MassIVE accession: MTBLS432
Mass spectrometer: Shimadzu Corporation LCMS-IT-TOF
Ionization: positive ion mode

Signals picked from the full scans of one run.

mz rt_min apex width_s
347.013 5.10 3.3e4 10
402.028 5.12 9.1e4 6
340.081 5.12 5.2e4 12
407.041 5.12 4.7e4 8
351.162 5.12 3.2e4 7
247.129 5.14 3.4e5 5
280.047 5.14 1.4e5 7
360.189 5.14 1.2e5 8
421.029 5.14 8.0e4 9
256.118 5.14 5.9e4 6
376.970 5.15 1.2e5 6
398.986 5.15 9.5e4 5
301.137 5.15 9.2e4 6
327.002 5.15 7.7e4 14
183.065 5.15 4.9e4 5
354.169 5.15 4.2e4 7
392.284 5.15 2.9e4 9
600.949 5.15 2.3e4 6
361.001 5.17 8.7e4 9
254.099 5.17 2.9e4 6
205.047 5.19 9.0e4 9
340.217 5.20 1.8e5 5
462.153 5.20 6.5e4 8
267.135 5.20 4.4e4 8
278.122 5.20 3.3e4 7
356.132 5.22 1.1e5 9
215.089 5.24 1.5e5 5
419.168 5.24 5.9e4 4
293.129 5.25 1.8e5 4
279.146 5.25 1.7e5 5
309.139 5.27 2.9e5 5
254.105 5.27 1.6e5 6
370.133 5.27 1.4e5 3
297.538 5.27 4.2e4 12
306.144 5.27 3.9e4 4
433.120 5.29 3.0e5 5
424.177 5.29 2.9e5 4
399.162 5.29 2.5e5 5
336.147 5.29 1.2e5 6
426.103 5.29 1.1e5 4
289.133 5.29 7.6e4 5
297.458 5.29 2.9e4 11
415.138 5.30 2.8e5 4
188.091 5.30 2.1e5 5
353.159 5.30 1.6e5 5
597.934 5.30 1.0e5 4
320.169 5.30 3.4e4 9
245.076 5.30 1.6e4 7
367.138 5.32 3.1e5 9
431.108 5.32 2.1e5 5
231.135 5.32 1.5e5 6
170.083 5.32 6.7e4 6
385.123 5.34 2.8e5 4
160.097 5.34 2.5e5 3
258.078 5.34 7.5e4 5
343.137 5.34 5.5e4 11
205.089 5.34 3.6e4 8
373.106 5.35 1.2e5 12
391.279 5.37 2.0e5 41
606.271 5.37 9.5e4 5
330.164 5.37 6.3e4 6
377.136 5.37 4.4e4 7
390.157 5.37 2.6e4 5
350.131 5.39 1.7e5 7
279.150 5.39 1.2e5 6
335.174 5.39 7.4e4 7
279.107 5.39 6.7e4 5
473.213 5.40 2.3e5 8
374.113 5.42 1.3e5 8
330.996 5.42 4.7e4 19
378.136 5.44 3.6e5 4
144.085 5.44 3.0e5 5
366.119 5.44 2.1e5 4
361.130 5.45 2.9e5 5
318.155 5.45 2.7e5 7
334.222 5.45 3.6e4 8
269.104 5.45 2.6e4 8
242.098 5.45 2.3e4 10
359.131 5.47 1.0e5 7
477.185 5.47 2.3e4 10
302.155 5.49 3.2e5 4
413.151 5.49 3.8e4 7
329.007 5.50 8.6e4 8
331.143 5.52 2.1e5 10
598.781 5.52 1.1e5 5
149.027 5.52 2.9e4 12
327.147 5.54 3.2e5 9
286.136 5.54 3.0e5 8
279.146 5.54 1.5e5 10
307.127 5.54 1.1e5 9
180.064 5.54 9.2e4 5
327.139 5.55 3.1e5 10
267.135 5.55 1.8e5 5
376.177 5.57 2.3e5 5
214.091 5.57 1.3e5 11
327.003 5.57 1.2e5 5
444.134 5.57 8.4e4 10
298.148 5.59 3.1e5 5
401.173 5.59 2.8e5 6
277.120 5.59 2.5e5 6
